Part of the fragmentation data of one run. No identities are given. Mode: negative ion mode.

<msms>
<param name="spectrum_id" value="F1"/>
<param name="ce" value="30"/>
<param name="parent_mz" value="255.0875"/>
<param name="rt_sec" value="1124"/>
<Mz>255.198 255.233 255.259</Mz>
<y>7 100 2</y>
</msms>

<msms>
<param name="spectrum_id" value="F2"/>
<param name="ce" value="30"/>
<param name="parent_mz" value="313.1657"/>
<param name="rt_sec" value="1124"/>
<Mz>59.014 91.022 313.167</Mz>
<y>100 75 52</y>
</msms>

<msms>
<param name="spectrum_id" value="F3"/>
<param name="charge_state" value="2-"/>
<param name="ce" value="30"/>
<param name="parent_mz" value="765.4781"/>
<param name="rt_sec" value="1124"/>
<Mz>152.996 191.785 289.218 291.232 303.233 304.238 305.248 1215.470 1338.113</Mz>
<y>19 12 22 17 100 27 25 14 14</y>
</msms>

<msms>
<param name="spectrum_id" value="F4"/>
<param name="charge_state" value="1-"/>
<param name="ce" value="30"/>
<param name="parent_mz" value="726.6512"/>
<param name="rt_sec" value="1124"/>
<Mz>253.217 254.218 381.374 382.378 423.403 424.414 425.419 436.415 437.419 631.623 665.633 666.635 667.640 668.642</Mz>
<y>7 3 4 4 4 8 10 6 8 4 5 18 100 6</y>
</msms>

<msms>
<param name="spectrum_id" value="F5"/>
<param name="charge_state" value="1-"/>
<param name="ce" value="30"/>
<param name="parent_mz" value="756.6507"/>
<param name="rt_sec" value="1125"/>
<Mz>91.004 121.029 281.250 383.353 411.386 426.393 438.396 696.652 697.655</Mz>
<y>3 92 3 11 4 6 6 100 16</y>
</msms>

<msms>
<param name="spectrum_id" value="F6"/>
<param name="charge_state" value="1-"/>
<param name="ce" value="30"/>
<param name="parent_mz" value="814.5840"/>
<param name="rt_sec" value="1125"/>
<Mz>140.011 148.952 267.233 281.249 295.264 295.307 296.268 339.327 367.358 536.373</Mz>
<y>3 53 13 5 100 3 5 35 5 5</y>
</msms>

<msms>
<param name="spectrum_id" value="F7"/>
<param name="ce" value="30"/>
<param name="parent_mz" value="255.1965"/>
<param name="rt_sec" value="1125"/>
<Mz>224.870 255.199</Mz>
<y>10 100</y>
</msms>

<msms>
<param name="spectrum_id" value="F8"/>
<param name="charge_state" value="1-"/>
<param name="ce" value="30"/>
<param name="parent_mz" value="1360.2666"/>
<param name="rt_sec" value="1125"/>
<Mz>313.958 558.575 664.625 665.629</Mz>
<y>9 9 100 90</y>
</msms>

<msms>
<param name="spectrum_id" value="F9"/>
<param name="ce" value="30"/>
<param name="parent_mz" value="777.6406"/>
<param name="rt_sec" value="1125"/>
<Mz>112.985 141.017 196.894 312.803 389.256 489.517 717.597</Mz>
<y>100 32 5 4 9 4 10</y>
</msms>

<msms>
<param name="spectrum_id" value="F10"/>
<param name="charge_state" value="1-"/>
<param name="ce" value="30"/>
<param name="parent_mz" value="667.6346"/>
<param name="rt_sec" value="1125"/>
<Mz>253.216 254.221 381.374 382.375 399.381 423.404 424.413 425.419 436.414 437.420 619.615 631.625 649.621 667.638</Mz>
<y>7 4 6 6 4 6 14 15 4 10 5 5 6 100</y>
</msms>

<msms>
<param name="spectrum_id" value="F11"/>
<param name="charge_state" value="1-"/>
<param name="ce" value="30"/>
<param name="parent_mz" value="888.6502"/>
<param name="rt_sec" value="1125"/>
<Mz>141.017 610.336 814.704 815.703</Mz>
<y>100 11 15 46</y>
</msms>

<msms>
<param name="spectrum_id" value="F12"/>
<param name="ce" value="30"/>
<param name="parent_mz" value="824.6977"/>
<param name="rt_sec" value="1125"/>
<Mz>97.066 100.934 101.933 158.975 159.066</Mz>
<y>5 100 4 69 6</y>
</msms>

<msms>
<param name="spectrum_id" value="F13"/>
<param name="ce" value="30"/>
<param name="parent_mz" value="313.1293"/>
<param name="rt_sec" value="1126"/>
<Mz>59.014 87.009 91.022 298.898</Mz>
<y>100 28 84 25</y>
</msms>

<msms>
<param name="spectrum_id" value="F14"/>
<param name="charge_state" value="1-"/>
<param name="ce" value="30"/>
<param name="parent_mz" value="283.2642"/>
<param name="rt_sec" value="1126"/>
<Mz>201.025 283.264</Mz>
<y>1 100</y>
</msms>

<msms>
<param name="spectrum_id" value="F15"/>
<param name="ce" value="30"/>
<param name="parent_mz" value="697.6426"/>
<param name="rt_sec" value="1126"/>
<Mz>337.347 338.352 383.354 384.357 411.386 412.389 426.397 427.398 438.395 439.399 455.431 467.430 637.624 679.644</Mz>
<y>23 24 57 75 44 56 33 47 25 39 39 31 100 27</y>
</msms>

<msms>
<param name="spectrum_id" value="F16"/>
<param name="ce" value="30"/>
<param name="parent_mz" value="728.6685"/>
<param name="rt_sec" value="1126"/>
<Mz>253.219 254.222 279.237 281.248 424.416 425.419 426.421 437.419 438.420 523.526 666.636 667.639 668.643 669.637</Mz>
<y>6 8 6 23 7 16 9 14 7 5 8 24 100 6</y>
</msms>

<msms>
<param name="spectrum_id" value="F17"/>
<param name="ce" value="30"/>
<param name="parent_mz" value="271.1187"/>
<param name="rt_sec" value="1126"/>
<Mz>59.014 213.151 227.130 271.121</Mz>
<y>58 56 49 100</y>
</msms>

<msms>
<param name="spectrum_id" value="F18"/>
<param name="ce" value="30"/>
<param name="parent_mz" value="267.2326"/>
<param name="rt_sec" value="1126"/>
<Mz>100.631 267.233</Mz>
<y>6 100</y>
</msms>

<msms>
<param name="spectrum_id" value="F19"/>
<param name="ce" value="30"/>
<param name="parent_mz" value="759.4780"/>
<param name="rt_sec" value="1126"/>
<Mz>121.029 152.996 277.217 279.233 280.237 303.233 304.236 305.249 384.359 439.226 696.653 697.655 698.658 699.662</Mz>
<y>12 21 16 27 6 88 14 19 6 7 6 9 100 37</y>
</msms>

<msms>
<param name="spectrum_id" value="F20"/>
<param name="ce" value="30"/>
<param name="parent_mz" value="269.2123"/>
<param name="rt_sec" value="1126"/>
<Mz>59.014 269.213</Mz>
<y>16 100</y>
</msms>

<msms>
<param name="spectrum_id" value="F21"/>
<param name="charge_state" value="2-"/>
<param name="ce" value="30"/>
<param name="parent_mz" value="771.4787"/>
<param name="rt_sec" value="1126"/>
<Mz>152.996 193.676 245.661 251.823 301.219 303.233 303.268 304.237 305.250 330.199 439.221 1188.708</Mz>
<y>11 6 6 7 17 100 7 14 23 6 8 6</y>
</msms>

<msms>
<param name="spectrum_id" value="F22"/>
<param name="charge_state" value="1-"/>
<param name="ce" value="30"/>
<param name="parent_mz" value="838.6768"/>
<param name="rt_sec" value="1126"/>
<Mz>141.017 173.046 687.186 696.656</Mz>
<y>100 30 3 15</y>
</msms>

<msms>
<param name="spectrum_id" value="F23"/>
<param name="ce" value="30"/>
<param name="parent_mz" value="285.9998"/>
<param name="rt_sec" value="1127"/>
<Mz>50.955 59.014 121.944</Mz>
<y>23 100 22</y>
</msms>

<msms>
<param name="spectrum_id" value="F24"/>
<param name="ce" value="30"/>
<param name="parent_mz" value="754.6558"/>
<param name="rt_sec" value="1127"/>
<Mz>88.004 89.025 119.035 283.265 324.255 604.017</Mz>
<y>69 100 29 68 68 25</y>
</msms>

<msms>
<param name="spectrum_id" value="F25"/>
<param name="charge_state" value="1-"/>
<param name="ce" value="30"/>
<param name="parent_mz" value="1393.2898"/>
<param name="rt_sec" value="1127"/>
<Mz>168.093 179.223 696.653 777.034</Mz>
<y>28 27 100 26</y>
</msms>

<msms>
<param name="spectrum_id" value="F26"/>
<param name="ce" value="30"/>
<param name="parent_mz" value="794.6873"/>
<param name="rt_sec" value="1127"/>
<Mz>100.933 129.055 158.975 159.068 159.977</Mz>
<y>100 4 68 4 4</y>
</msms>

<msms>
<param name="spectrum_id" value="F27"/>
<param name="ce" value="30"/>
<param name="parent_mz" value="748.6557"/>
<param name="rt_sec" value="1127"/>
<Mz>83.025 112.986 293.115 423.252</Mz>
<y>21 100 5 5</y>
</msms>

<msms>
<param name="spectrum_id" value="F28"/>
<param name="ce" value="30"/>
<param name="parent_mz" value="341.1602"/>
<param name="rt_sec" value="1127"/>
<Mz>57.031 74.916 79.882 80.092 112.985 117.937</Mz>
<y>51 51 59 55 100 54</y>
</msms>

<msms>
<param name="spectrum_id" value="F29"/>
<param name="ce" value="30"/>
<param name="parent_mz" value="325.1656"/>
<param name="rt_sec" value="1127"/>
<Mz>276.182 325.165</Mz>
<y>52 100</y>
</msms>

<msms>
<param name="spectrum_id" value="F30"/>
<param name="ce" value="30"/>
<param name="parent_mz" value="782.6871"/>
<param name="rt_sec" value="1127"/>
<Mz>117.019 117.056 282.100 526.155 603.490 723.214</Mz>
<y>100 86 47 48 48 55</y>
</msms>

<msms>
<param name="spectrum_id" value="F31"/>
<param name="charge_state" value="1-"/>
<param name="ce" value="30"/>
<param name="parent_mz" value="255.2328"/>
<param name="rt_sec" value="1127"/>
<Mz>173.046 255.233</Mz>
<y>1 100</y>
</msms>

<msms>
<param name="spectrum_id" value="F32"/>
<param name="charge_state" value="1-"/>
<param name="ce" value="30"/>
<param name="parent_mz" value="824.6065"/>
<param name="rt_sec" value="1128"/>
<Mz>97.066 100.934 158.975 159.067 159.977</Mz>
<y>5 100 75 5 4</y>
</msms>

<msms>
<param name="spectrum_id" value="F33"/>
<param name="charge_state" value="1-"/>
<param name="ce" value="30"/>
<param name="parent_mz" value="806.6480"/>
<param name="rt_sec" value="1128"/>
<Mz>99.014 141.017 189.181 631.860 648.993 672.726</Mz>
<y>4 100 4 4 4 5</y>
</msms>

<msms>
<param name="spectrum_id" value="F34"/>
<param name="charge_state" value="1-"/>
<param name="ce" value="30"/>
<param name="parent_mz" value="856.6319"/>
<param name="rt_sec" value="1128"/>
<Mz>100.933 101.934 158.975 159.066 159.976</Mz>
<y>100 4 75 5 3</y>
</msms>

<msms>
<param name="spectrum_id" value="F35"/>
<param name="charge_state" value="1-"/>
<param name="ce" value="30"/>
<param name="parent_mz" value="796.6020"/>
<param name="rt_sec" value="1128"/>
<Mz>100.934 132.862 158.913 213.104 334.133 340.980 369.034 380.976 593.186 619.405</Mz>
<y>100 81 84 72 76 75 75 76 83 90</y>
</msms>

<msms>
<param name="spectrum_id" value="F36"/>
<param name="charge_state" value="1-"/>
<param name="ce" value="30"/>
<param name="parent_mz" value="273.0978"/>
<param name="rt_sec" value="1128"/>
<Mz>59.014 84.910 87.009 113.061 137.920 169.087 194.020 206.947 213.078 273.101</Mz>
<y>100 30 66 35 30 32 28 31 86 68</y>
</msms>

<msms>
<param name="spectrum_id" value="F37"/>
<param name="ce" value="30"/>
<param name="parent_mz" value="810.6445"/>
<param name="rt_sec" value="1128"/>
<Mz>87.009 101.015 112.985 145.051 177.204</Mz>
<y>5 3 100 8 3</y>
</msms>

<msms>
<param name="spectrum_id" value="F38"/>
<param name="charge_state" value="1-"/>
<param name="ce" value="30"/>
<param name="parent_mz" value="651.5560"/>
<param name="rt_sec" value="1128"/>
<Mz>77.091 78.255 97.273 98.419 190.566 455.628 589.549</Mz>
<y>78 90 82 80 92 100 81</y>
</msms>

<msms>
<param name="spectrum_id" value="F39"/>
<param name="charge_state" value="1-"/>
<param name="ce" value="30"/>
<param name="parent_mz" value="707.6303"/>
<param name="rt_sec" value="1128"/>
<Mz>156.115 269.251 306.685 414.040 541.777 664.630</Mz>
<y>73 100 72 72 69 93</y>
</msms>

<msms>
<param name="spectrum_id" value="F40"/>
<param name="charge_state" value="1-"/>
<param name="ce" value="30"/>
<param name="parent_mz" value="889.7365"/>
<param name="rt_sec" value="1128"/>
<Mz>168.043 214.912 301.219 409.406 815.701 816.706</Mz>
<y>27 6 27 12 100 11</y>
</msms>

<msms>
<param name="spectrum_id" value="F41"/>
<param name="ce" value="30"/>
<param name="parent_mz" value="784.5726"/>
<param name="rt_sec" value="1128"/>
<Mz>87.009 148.953 150.837 160.995 311.750</Mz>
<y>100 66 28 35 35</y>
</msms>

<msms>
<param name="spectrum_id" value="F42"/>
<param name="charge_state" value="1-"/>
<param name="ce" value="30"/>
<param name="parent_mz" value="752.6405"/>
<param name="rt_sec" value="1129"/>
<Mz>88.004 96.426 160.500 166.591 218.054</Mz>
<y>100 60 68 78 64</y>
</msms>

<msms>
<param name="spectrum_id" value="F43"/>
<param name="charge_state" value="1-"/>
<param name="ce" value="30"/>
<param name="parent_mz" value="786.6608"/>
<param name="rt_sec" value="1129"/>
<Mz>88.004 89.024 121.030 309.282 383.776 519.224 664.626 712.805</Mz>
<y>23 28 100 21 13 12 72 13</y>
</msms>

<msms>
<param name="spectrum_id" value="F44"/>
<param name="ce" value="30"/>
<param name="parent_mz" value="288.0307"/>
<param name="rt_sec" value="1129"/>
<Mz>59.014 185.963 203.973 227.973 228.981</Mz>
<y>100 5 12 18 4</y>
</msms>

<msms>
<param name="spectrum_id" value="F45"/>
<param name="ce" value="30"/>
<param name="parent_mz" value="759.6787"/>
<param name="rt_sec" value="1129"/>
<Mz>152.996 277.218 278.220 279.232 280.238 303.233 304.237 305.248 306.252 439.227 697.657 698.659 699.662</Mz>
<y>25 20 3 27 6 100 18 29 4 8 5 6 36</y>
</msms>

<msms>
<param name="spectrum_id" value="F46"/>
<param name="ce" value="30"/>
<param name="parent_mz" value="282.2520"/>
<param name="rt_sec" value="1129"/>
<Mz>50.990 184.068 201.026 282.252</Mz>
<y>5 5 10 100</y>
</msms>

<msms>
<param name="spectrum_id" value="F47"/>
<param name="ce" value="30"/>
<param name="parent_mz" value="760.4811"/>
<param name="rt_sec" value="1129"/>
<Mz>152.996 277.218 278.221 279.233 280.237 303.233 303.275 304.236 305.248 306.253 426.395 439.230 699.652 700.666</Mz>
<y>24 21 12 32 12 100 6 39 32 11 3 7 18 8</y>
</msms>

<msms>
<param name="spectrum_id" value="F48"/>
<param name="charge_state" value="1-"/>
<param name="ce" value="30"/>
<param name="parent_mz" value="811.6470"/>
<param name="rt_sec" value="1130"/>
<Mz>111.139 112.985 217.858 275.819 603.332</Mz>
<y>12 100 11 12 15</y>
</msms>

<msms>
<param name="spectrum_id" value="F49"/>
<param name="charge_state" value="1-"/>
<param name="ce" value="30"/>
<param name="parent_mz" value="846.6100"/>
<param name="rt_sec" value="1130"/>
<Mz>144.002 148.952 186.177 358.164 441.837 668.655</Mz>
<y>12 100 14 13 14 15</y>
</msms>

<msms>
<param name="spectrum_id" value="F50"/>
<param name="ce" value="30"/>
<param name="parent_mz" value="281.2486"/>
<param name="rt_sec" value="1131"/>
<Mz>281.141 281.183 281.249 281.312 281.330</Mz>
<y>1 1 100 1 1</y>
</msms>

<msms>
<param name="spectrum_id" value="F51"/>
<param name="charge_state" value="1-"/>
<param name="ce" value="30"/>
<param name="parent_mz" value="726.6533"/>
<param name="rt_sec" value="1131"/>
<Mz>97.065 113.881 121.030 121.089 193.917 217.845 279.234 281.251 666.641 667.641</Mz>
<y>21 18 59 17 23 21 24 56 23 100</y>
</msms>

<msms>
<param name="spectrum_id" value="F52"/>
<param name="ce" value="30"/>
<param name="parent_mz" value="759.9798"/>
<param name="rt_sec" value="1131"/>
<Mz>152.996 275.199 277.217 278.221 279.232 280.237 303.233 304.236 305.248 306.253 439.227 699.661</Mz>
<y>24 5 22 6 32 5 100 19 38 6 6 13</y>
</msms>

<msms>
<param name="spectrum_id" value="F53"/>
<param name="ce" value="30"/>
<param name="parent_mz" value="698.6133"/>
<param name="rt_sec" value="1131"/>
<Mz>84.989 366.385 384.358 412.390 413.392 428.404 439.402 454.424 455.432 456.439 467.430 632.615 638.633 662.648</Mz>
<y>33 38 70 100 60 34 54 42 88 78 56 36 87 35</y>
</msms>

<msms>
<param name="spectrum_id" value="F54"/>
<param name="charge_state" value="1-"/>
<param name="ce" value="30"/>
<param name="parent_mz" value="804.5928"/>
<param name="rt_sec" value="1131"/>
<Mz>156.978 167.132 244.061 252.037 269.835 395.686 464.139 789.572 804.594</Mz>
<y>5 5 10 5 5 5 4 10 100</y>
</msms>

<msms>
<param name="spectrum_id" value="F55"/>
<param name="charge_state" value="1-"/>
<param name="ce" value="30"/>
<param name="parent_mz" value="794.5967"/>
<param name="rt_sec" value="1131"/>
<Mz>100.934 113.084 285.294 779.593</Mz>
<y>92 71 76 100</y>
</msms>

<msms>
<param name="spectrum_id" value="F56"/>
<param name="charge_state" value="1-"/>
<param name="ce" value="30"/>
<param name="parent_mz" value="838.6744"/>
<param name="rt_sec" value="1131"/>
<Mz>140.012 141.017 265.218 267.234 279.233 280.236 339.331 381.375 382.379 395.389</Mz>
<y>4 6 20 5 100 5 4 39 6 6</y>
</msms>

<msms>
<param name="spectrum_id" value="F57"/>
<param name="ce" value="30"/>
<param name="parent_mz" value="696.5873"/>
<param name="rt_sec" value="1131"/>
<Mz>241.216 253.217 281.248 337.348 365.381 383.353 392.391 410.401 411.384 426.396 438.395 454.427 466.426 636.628</Mz>
<y>25 25 16 18 39 54 15 26 100 36 28 71 51 79</y>
</msms>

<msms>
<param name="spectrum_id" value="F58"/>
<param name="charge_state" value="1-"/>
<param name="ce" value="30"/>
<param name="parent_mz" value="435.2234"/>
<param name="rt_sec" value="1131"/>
<Mz>57.035 59.014 97.066 184.837 231.151 255.233 370.956</Mz>
<y>59 91 75 55 59 100 53</y>
</msms>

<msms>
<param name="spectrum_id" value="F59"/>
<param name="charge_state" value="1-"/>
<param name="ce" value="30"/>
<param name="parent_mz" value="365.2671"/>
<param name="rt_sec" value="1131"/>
<Mz>104.129 283.264 354.317 365.270</Mz>
<y>11 100 10 16</y>
</msms>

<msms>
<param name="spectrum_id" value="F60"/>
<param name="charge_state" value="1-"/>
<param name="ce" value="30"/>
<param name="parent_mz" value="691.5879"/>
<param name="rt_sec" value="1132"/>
<Mz>165.987 345.176 444.818 506.295 550.420</Mz>
<y>89 95 100 97 93</y>
</msms>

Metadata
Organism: Caenorhabditis elegans
Mass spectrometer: Thermo Orbitrap ID-X Tribrid
Preparation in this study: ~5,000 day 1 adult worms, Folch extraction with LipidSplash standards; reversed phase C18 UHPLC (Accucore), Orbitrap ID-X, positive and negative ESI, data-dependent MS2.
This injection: material: whole worms (day 1 adults); time: day 1 adult; medium: NGM plates with OP50, 51 mM NaCl; genotype: wild type; method: negative mode lipidomics, C18
Dataset: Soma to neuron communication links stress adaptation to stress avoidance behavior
